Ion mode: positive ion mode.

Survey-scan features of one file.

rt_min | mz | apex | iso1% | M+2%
13.71 | 101.013 | 8.1e0 | - | -
13.71 | 130.967 | 5.1e0 | - | -
13.72 | 158.966 | 2.0e1 | - | -
13.73 | 541.188 | 1.8e1 | - | -
13.73 | 270.100 | 1.6e1 | - | -
13.73 | 142.990 | 1.5e1 | - | -
13.73 | 466.421 | 7.4e0 | - | -
13.73 | 183.963 | 6.1e0 | - | -
13.73 | 291.123 | 4.1e0 | - | -
13.74 | 243.890 | 3.7e1 | - | -
13.74 | 466.261 | 1.5e1 | - | -
13.75 | 223.993 | 2.4e1 | - | -
13.75 | 145.957 | 2.3e1 | - | -
13.75 | 128.956 | 1.0e1 | - | -
13.76 | 241.889 | 1.8e1 | - | -
13.76 | 417.254 | 1.1e1 | - | -
13.77 | 730.569 | 5.1e0 | - | -
13.78 | 149.025 | 8.3e0 | - | -
13.79 | 115.964 | 2.4e1 | - | -
13.79 | 526.437 | 1.2e1 | - | -
13.79 | 124.971 | 6.3e0 | - | -
13.80 | 363.308 | 7.1e0 | - | -
13.82 | 284.920 | 2.3e1 | - | -
13.82 | 158.962 | 1.8e1 | - | -
13.82 | 113.966 | 1.7e1 | - | -
13.82 | 138.974 | 1.0e1 | - | -
13.82 | 153.961 | 5.1e0 | - | -
13.83 | 658.508 | 8.1e0 | - | -
13.83 | 100.957 | 5.1e0 | - | -
13.83 | 570.461 | 1.1e1 | - | -
13.84 | 751.532 | 7.1e0 | - | -
13.84 | 101.968 | 7.1e0 | - | -
13.84 | 540.190 | 5.1e0 | - | -
13.85 | 113.018 | 3.4e1 | - | -
13.85 | 100.014 | 1.8e1 | - | -
13.86 | 223.992 | 2.7e1 | - | -
13.87 | 751.532 | 7.1e0 | - | -
13.87 | 378.370 | 6.1e0 | - | -
13.87 | 618.610 | 3.0e0 | - | -
13.88 | 113.963 | 1.8e1 | - | -
13.89 | 142.995 | 1.8e1 | - | -
13.90 | 658.527 | 1.0e1 | - | -
13.90 | 149.024 | 7.1e0 | - | -
13.91 | 145.960 | 2.6e1 | - | -
13.91 | 115.968 | 2.5e1 | - | -
13.91 | 101.012 | 1.2e1 | - | -
13.92 | 110.020 | 2.2e1 | - | -
13.92 | 114.021 | 8.1e0 | - | -
13.93 | 101.504 | 8.1e0 | - | -
13.93 | 183.968 | 7.1e0 | - | -
13.94 | 156.997 | 9.1e0 | - | -
13.95 | 158.966 | 2.1e1 | - | -
13.95 | 223.991 | 1.8e1 | - | -
13.96 | 550.549 | 4.1e0 | - | -
13.97 | 286.907 | 9.3e0 | - | -
13.97 | 443.332 | 9.1e0 | - | -
13.97 | 263.247 | 5.1e0 | - | -
13.97 | 114.083 | 3.0e0 | - | -
13.97 | 760.547 | 3.0e0 | - | -
13.98 | 138.982 | 2.1e1 | - | -
13.98 | 100.016 | 1.8e1 | - | -
13.98 | 394.820 | 2.0e0 | - | -
13.99 | 186.985 | 3.5e1 | - | -
13.99 | 145.957 | 2.4e1 | - | -
13.99 | 167.997 | 9.6e0 | - | -
14.00 | 377.339 | 6.1e0 | - | -
14.01 | 182.971 | 3.3e1 | - | -
14.01 | 443.337 | 1.4e1 | - | -
14.02 | 101.510 | 1.3e1 | - | -
14.03 | 223.992 | 2.5e1 | - | -
14.03 | 117.964 | 1.4e1 | - | -
14.03 | 440.440 | 6.1e0 | - | -
14.03 | 169.976 | 5.1e0 | - | -
14.03 | 199.177 | 3.0e0 | - | -
14.04 | 113.966 | 1.5e1 | - | -
14.04 | 161.980 | 7.7e0 | - | -
14.04 | 146.992 | 4.1e0 | - | -
14.05 | 291.893 | 7.8e0 | - | -
14.05 | 522.500 | 6.1e0 | - | -
14.05 | 465.398 | 5.1e0 | - | -
14.05 | 505.256 | 7.1e0 | - | -
14.05 | 540.464 | 7.1e0 | - | -
14.07 | 101.074 | 2.1e1 | - | -
14.07 | 284.918 | 2.1e1 | - | -
14.07 | 101.507 | 7.1e0 | - | -
14.07 | 619.459 | 6.1e0 | - | -
14.08 | 115.970 | 2.2e1 | - | -
14.08 | 100.012 | 2.0e1 | - | -
14.08 | 337.286 | 1.0e1 | - | -
14.09 | 311.263 | 2.5e1 | - | -
14.09 | 142.993 | 1.9e1 | - | -
14.10 | 352.328 | 1.5e1 | - | -
14.10 | 256.923 | 9.1e0 | - | -
14.10 | 270.610 | 3.0e0 | - | -
14.10 | 165.988 | 1.8e1 | - | -
14.10 | 482.419 | 7.8e0 | - | -
14.10 | 702.542 | 7.0e0 | - | -
14.10 | 103.959 | 4.1e0 | - | -
14.11 | 241.892 | 1.8e1 | - | -
14.12 | 102.129 | 1.4e1 | - | -
14.13 | 658.502 | 1.1e1 | - | -
14.14 | 101.513 | 1.2e1 | - | -
14.15 | 338.359 | 9.1e0 | - | -
14.16 | 112.520 | 3.6e1 | - | -
14.16 | 224.993 | 6.1e0 | - | -
14.16 | 145.958 | 2.8e1 | - | -
14.16 | 112.087 | 6.6e0 | - | -
14.17 | 100.015 | 1.9e1 | - | -
14.17 | 467.271 | 9.1e0 | - | -
14.17 | 112.971 | 8.1e0 | - | -
14.18 | 241.895 | 2.0e1 | - | -
14.18 | 114.020 | 1.2e1 | - | -
14.18 | 504.448 | 5.8e0 | - | -
14.19 | 270.605 | 9.6e0 | - | -
14.19 | 114.016 | 9.1e0 | - | -
14.19 | 568.593 | 6.5e0 | - | -
14.20 | 271.100 | 1.9e1 | - | -
14.20 | 290.613 | 1.4e1 | - | -
14.21 | 466.274 | 3.7e1 | - | -
14.21 | 352.338 | 8.1e0 | - | -
14.21 | 526.428 | 1.5e1 | - | -
14.24 | 182.192 | 5.1e0 | - | -
14.24 | 102.514 | 3.0e0 | - | -
14.26 | 639.133 | 2.4e1 | - | -
14.26 | 284.915 | 1.9e1 | - | -
14.27 | 113.968 | 1.6e1 | - | -
14.27 | 101.508 | 1.1e1 | - | -
14.27 | 443.349 | 1.0e1 | - | -
14.27 | 128.954 | 7.1e0 | - | -
14.27 | 685.142 | 7.1e0 | - | -
14.27 | 154.971 | 1.0e1 | - | -
14.28 | 449.274 | 9.1e0 | - | -
14.28 | 137.966 | 7.2e0 | - | -
14.30 | 113.515 | 5.1e0 | - | -
14.31 | 245.883 | 1.8e1 | - | -
14.31 | 165.996 | 1.5e1 | - | -
14.32 | 182.970 | 3.5e1 | - | -
14.33 | 115.968 | 3.0e1 | - | -
14.33 | 142.995 | 1.5e1 | - | -
14.34 | 145.959 | 2.1e1 | - | -
14.34 | 285.915 | 4.1e0 | - | -
14.35 | 245.889 | 1.9e1 | - | -
14.35 | 114.014 | 1.2e1 | - | -
14.35 | 452.387 | 5.1e0 | - | -
14.36 | 623.641 | 5.1e0 | - | -
14.37 | 100.013 | 2.0e1 | - | -
14.37 | 101.012 | 1.1e1 | - | -
14.37 | 101.507 | 1.0e1 | - | -
14.37 | 649.636 | 5.1e0 | - | -
14.38 | 143.001 | 1.7e1 | - | -
14.38 | 550.520 | 8.1e0 | - | -
14.38 | 552.536 | 5.1e0 | - | -
14.38 | 541.200 | 2.2e1 | - | -
14.39 | 466.271 | 3.2e1 | - | -
14.39 | 566.571 | 6.1e0 | - | -
14.39 | 153.953 | 4.1e0 | - | -
14.40 | 165.994 | 1.6e1 | - | -
14.40 | 622.623 | 8.1e0 | - | -
14.40 | 101.964 | 6.1e0 | - | -
14.41 | 113.018 | 3.6e1 | - | -
14.41 | 223.990 | 2.3e1 | - | -
14.41 | 113.969 | 1.1e1 | - | -
14.41 | 664.679 | 5.1e0 | - | -
14.41 | 131.536 | 4.1e0 | - | -
14.42 | 101.073 | 2.3e1 | - | -
14.43 | 101.511 | 1.1e1 | - | -
14.43 | 102.129 | 9.1e0 | - | -
14.43 | 495.487 | 5.1e0 | - | -
14.45 | 526.441 | 9.1e0 | - | -
14.45 | 620.626 | 8.1e0 | - | -
14.45 | 270.600 | 8.1e0 | - | -
14.46 | 270.101 | 3.3e1 | - | -
14.46 | 113.971 | 1.1e1 | - | -
14.46 | 140.467 | 6.1e0 | - | -
14.47 | 186.990 | 2.5e1 | - | -
14.47 | 338.336 | 7.2e0 | - | -
14.48 | 302.984 | 1.8e1 | - | -
14.48 | 546.515 | 8.1e0 | - | -
14.49 | 101.078 | 2.1e1 | - | -
14.49 | 103.958 | 5.1e0 | - | -
14.49 | 505.256 | 3.3e1 | - | -
14.49 | 541.208 | 3.3e1 | - | -
14.49 | 291.620 | 8.4e0 | - | -
14.50 | 156.995 | 1.1e1 | - | -
14.50 | 536.527 | 7.1e0 | - | -
14.50 | 246.888 | 5.1e0 | - | -
14.51 | 182.968 | 3.6e1 | - | -
14.51 | 449.255 | 1.8e1 | - | -
14.51 | 685.135 | 1.0e1 | - | -
14.52 | 110.024 | 2.1e1 | - | -
14.52 | 137.966 | 9.1e0 | - | -
14.52 | 568.584 | 7.1e0 | - | -
14.52 | 312.269 | 7.1e0 | - | -
14.53 | 648.635 | 6.1e0 | - | -
14.53 | 560.516 | 6.1e0 | - | -
14.54 | 186.984 | 2.2e1 | - | -
14.54 | 100.012 | 1.8e1 | - | -
14.54 | 507.495 | 4.1e0 | - | -
14.54 | 101.966 | 4.1e0 | - | -
14.54 | 141.959 | 1.6e1 | - | -
14.54 | 480.449 | 1.1e1 | - | -
14.55 | 539.201 | 3.8e1 | - | -
14.55 | 145.956 | 2.2e1 | - | -
14.55 | 114.022 | 7.1e0 | - | -
14.56 | 113.018 | 2.9e1 | - | -
14.56 | 284.914 | 2.4e1 | - | -
14.56 | 138.976 | 9.6e0 | - | -
14.56 | 215.893 | 4.1e0 | - | -
14.57 | 101.509 | 1.3e1 | - | -
14.57 | 482.464 | 9.1e0 | - | -
14.57 | 452.409 | 8.1e0 | - | -
14.57 | 537.538 | 4.1e0 | - | -
14.58 | 273.172 | 8.1e0 | - | -
14.58 | 541.555 | 7.1e0 | - | -
14.58 | 113.517 | 6.1e0 | - | -
14.59 | 541.190 | 2.1e1 | - | -
14.59 | 494.472 | 1.0e1 | - | -
14.59 | 620.614 | 7.1e0 | - | -
14.59 | 558.532 | 4.1e0 | - | -
14.60 | 182.962 | 3.0e1 | - | -
14.60 | 448.257 | 3.0e1 | - | -
14.60 | 550.532 | 7.9e0 | - | -
14.60 | 606.576 | 6.1e0 | - | -
14.60 | 149.032 | 5.1e0 | - | -
14.61 | 291.628 | 8.1e0 | - | -
14.62 | 113.016 | 3.4e1 | - | -
14.62 | 636.641 | 9.8e0 | - | -
14.63 | 223.994 | 2.7e1 | - | -
14.63 | 284.917 | 2.1e1 | - | -
14.63 | 622.637 | 7.1e0 | - | -
14.65 | 539.194 | 2.8e1 | - | -
14.65 | 241.890 | 1.9e1 | - | -
14.65 | 558.532 | 4.1e0 | - | -
14.65 | 466.279 | 3.1e1 | - | -
14.65 | 654.335 | 2.0e1 | - | -
14.65 | 659.291 | 1.2e1 | - | -
14.65 | 388.663 | 6.1e0 | - | -
14.66 | 247.880 | 1.0e1 | - | -
14.67 | 182.966 | 3.3e1 | - | -
14.67 | 639.321 | 1.0e1 | - | -
14.68 | 113.966 | 1.0e1 | - | -
14.69 | 602.556 | 7.6e0 | - | -
14.69 | 178.991 | 3.0e0 | - | -
14.70 | 566.576 | 8.8e0 | - | -
14.71 | 564.551 | 1.8e1 | - | -
14.71 | 485.288 | 1.3e1 | - | -
14.71 | 138.977 | 1.1e1 | - | -
14.71 | 483.273 | 7.1e0 | - | -
14.71 | 114.017 | 7.1e0 | - | -
14.71 | 149.025 | 7.1e0 | - | -
14.71 | 442.437 | 4.1e0 | - | -
14.71 | 662.663 | 3.1e0 | - | -
14.71 | 541.201 | 2.5e1 | - | -
14.71 | 520.505 | 1.5e1 | - | -
14.72 | 144.989 | 1.8e1 | - | -
14.72 | 548.528 | 1.1e1 | - | -
14.72 | 304.977 | 7.1e0 | - | -
14.73 | 141.985 | 3.6e1 | - | -
14.73 | 311.267 | 3.0e1 | - | -
14.73 | 113.966 | 1.0e1 | - | -
14.73 | 338.344 | 9.1e0 | - | -
14.73 | 530.469 | 4.1e0 | - | -
14.74 | 506.262 | 1.3e1 | - | -
14.74 | 620.634 | 1.1e1 | - | -
14.74 | 554.551 | 1.0e1 | - | -
14.75 | 466.275 | 2.2e1 | - | -
14.75 | 158.966 | 1.7e1 | - | -
14.75 | 608.606 | 1.2e1 | - | -
14.75 | 618.600 | 1.1e1 | - | -
14.76 | 182.964 | 3.2e1 | - | -
14.76 | 522.500 | 1.3e1 | - | -
14.76 | 137.965 | 8.1e0 | - | -
14.76 | 448.266 | 2.9e1 | - | -
14.76 | 186.983 | 2.7e1 | - | -
14.76 | 483.278 | 1.2e1 | - | -
14.77 | 117.962 | 9.1e0 | - | -
14.77 | 484.476 | 7.1e0 | - | -
14.78 | 507.279 | 2.0e1 | - | -
14.78 | 659.295 | 6.1e0 | - | -
14.80 | 245.884 | 2.7e1 | - | -
14.80 | 270.106 | 2.6e1 | - | -
14.80 | 484.495 | 8.1e0 | - | -
14.80 | 103.962 | 4.1e0 | - | -
14.81 | 147.951 | 5.1e0 | - | -
14.81 | 284.921 | 3.7e1 | - | -
14.81 | 144.992 | 1.7e1 | - | -
14.81 | 494.477 | 1.4e1 | - | -
14.82 | 638.325 | 7.1e0 | - | -
14.82 | 112.638 | 3.0e0 | - | -
14.83 | 223.998 | 3.0e1 | - | -
14.83 | 270.099 | 2.6e1 | - | -
14.83 | 523.497 | 8.1e0 | - | -
14.83 | 644.621 | 7.9e0 | - | -
14.84 | 541.201 | 2.6e1 | - | -
14.84 | 165.990 | 1.8e1 | - | -
14.84 | 496.497 | 1.5e1 | - | -
14.84 | 560.524 | 1.1e1 | - | -
14.84 | 478.430 | 7.1e0 | - | -
14.84 | 710.634 | 5.1e0 | - | -
14.85 | 634.644 | 1.3e1 | - | -
14.85 | 114.015 | 1.3e1 | - | -
14.85 | 546.507 | 1.2e1 | - | -
14.85 | 302.909 | 9.1e0 | - | -
14.85 | 480.447 | 8.1e0 | - | -
14.86 | 244.891 | 1.7e1 | - | -
14.86 | 113.518 | 9.1e0 | - | -
14.87 | 466.274 | 2.7e1 | - | -
14.87 | 524.513 | 1.5e1 | - | -
14.87 | 604.597 | 1.3e1 | - | -
14.87 | 507.475 | 7.2e0 | - | -
14.87 | 185.982 | 5.7e0 | - | -
14.87 | 523.497 | 8.1e0 | - | -
14.87 | 542.177 | 7.9e0 | - | -
14.87 | 565.559 | 7.1e0 | - | -
14.88 | 507.270 | 1.5e1 | - | -
14.88 | 562.545 | 1.4e1 | - | -
14.88 | 291.625 | 1.0e1 | - | -
14.90 | 245.888 | 3.9e1 | - | -
14.90 | 522.508 | 2.2e1 | - | -
14.90 | 102.130 | 1.3e1 | - | -
14.90 | 484.262 | 3.0e0 | - | -
14.91 | 110.020 | 2.0e1 | - | -
14.91 | 606.602 | 1.6e1 | - | -
14.91 | 161.978 | 5.1e0 | - | -
14.91 | 603.597 | 5.1e0 | - | -
14.92 | 510.497 | 2.0e1 | - | -
14.92 | 580.576 | 1.8e1 | - | -
14.92 | 572.533 | 1.0e1 | - | -
14.92 | 154.977 | 8.1e0 | - | -
14.92 | 391.302 | 7.4e0 | - | -
14.92 | 554.565 | 1.4e1 | - | -
14.92 | 634.626 | 1.3e1 | - | -
14.92 | 125.976 | 1.0e1 | - | -
14.92 | 102.508 | 7.1e0 | - | -
14.92 | 526.430 | 5.1e0 | - | -
14.92 | 454.443 | 5.1e0 | - | -
14.93 | 144.982 | 3.5e1 | - | -
14.93 | 541.198 | 2.3e1 | - | -
14.93 | 453.791 | 1.4e1 | - | -
14.93 | 172.988 | 1.3e1 | - | -
14.93 | 182.196 | 1.3e1 | - | -
14.94 | 646.629 | 1.5e1 | - | -
14.94 | 632.626 | 1.3e1 | - | -
14.95 | 596.609 | 1.7e1 | - | -
14.95 | 566.574 | 1.6e1 | - | -
14.95 | 113.514 | 6.4e0 | - | -
14.96 | 496.509 | 1.3e1 | - | -
14.96 | 546.496 | 6.9e0 | - | -
14.97 | 137.968 | 1.5e1 | - | -
14.97 | 618.602 | 1.2e1 | - | -
14.97 | 525.523 | 1.0e1 | - | -
14.98 | 144.988 | 2.3e1 | - | -
14.98 | 466.276 | 1.5e1 | - | -
14.98 | 167.993 | 1.1e1 | - | -
14.98 | 504.447 | 1.0e1 | - | -
14.98 | 508.499 | 1.4e1 | - | -
14.98 | 591.565 | 1.3e1 | - | -
14.98 | 520.499 | 1.2e1 | - | -
14.98 | 551.535 | 8.1e0 | - | -
14.99 | 270.098 | 2.0e1 | - | -
15.00 | 244.886 | 1.9e1 | - | -
15.00 | 215.890 | 9.1e0 | - | -
15.01 | 567.568 | 1.5e1 | - | -
15.01 | 511.509 | 7.1e0 | - | -
15.01 | 490.446 | 7.1e0 | - | -
15.03 | 156.996 | 1.7e1 | - | -
15.03 | 313.913 | 1.7e1 | - | -
15.03 | 480.455 | 1.5e1 | - | -
15.03 | 101.509 | 3.9e1 | - | -
15.03 | 630.607 | 1.5e1 | - | -
15.03 | 635.650 | 1.0e1 | - | -
15.04 | 566.582 | 1.5e1 | - | -
15.04 | 576.556 | 1.3e1 | - | -
15.04 | 568.599 | 1.2e1 | - | -
15.04 | 540.438 | 8.4e0 | - | -
15.05 | 536.534 | 2.3e1 | - | -
15.05 | 534.508 | 1.8e1 | - | -
15.05 | 578.569 | 1.8e1 | - | -
15.05 | 102.510 | 1.0e1 | - | -
15.06 | 101.011 | 3.8e1 | - | -
15.06 | 608.627 | 1.7e1 | - | -
15.06 | 102.132 | 1.3e1 | - | -
15.06 | 224.999 | 1.1e1 | - | -
15.06 | 586.545 | 7.3e0 | - | -
15.07 | 564.563 | 2.8e1 | - | -
15.07 | 110.020 | 2.7e1 | - | -
15.07 | 508.491 | 2.0e1 | - | -
15.07 | 927.231 | 1.1e1 | - | -
15.08 | 114.019 | 2.6e1 | - | -
15.08 | 622.620 | 2.4e1 | - | -
15.08 | 610.632 | 1.5e1 | - | -
15.08 | 660.650 | 1.1e1 | - | -
15.08 | 632.631 | 1.1e1 | - | -
15.08 | 470.480 | 7.2e0 | - | -
15.09 | 453.789 | 2.7e1 | - | -
15.09 | 538.546 | 2.4e1 | - | -
15.09 | 580.583 | 2.1e1 | - | -
15.09 | 182.186 | 1.1e1 | - | -
15.09 | 111.280 | 1.1e1 | - | -
15.09 | 596.618 | 1.4e1 | - | -
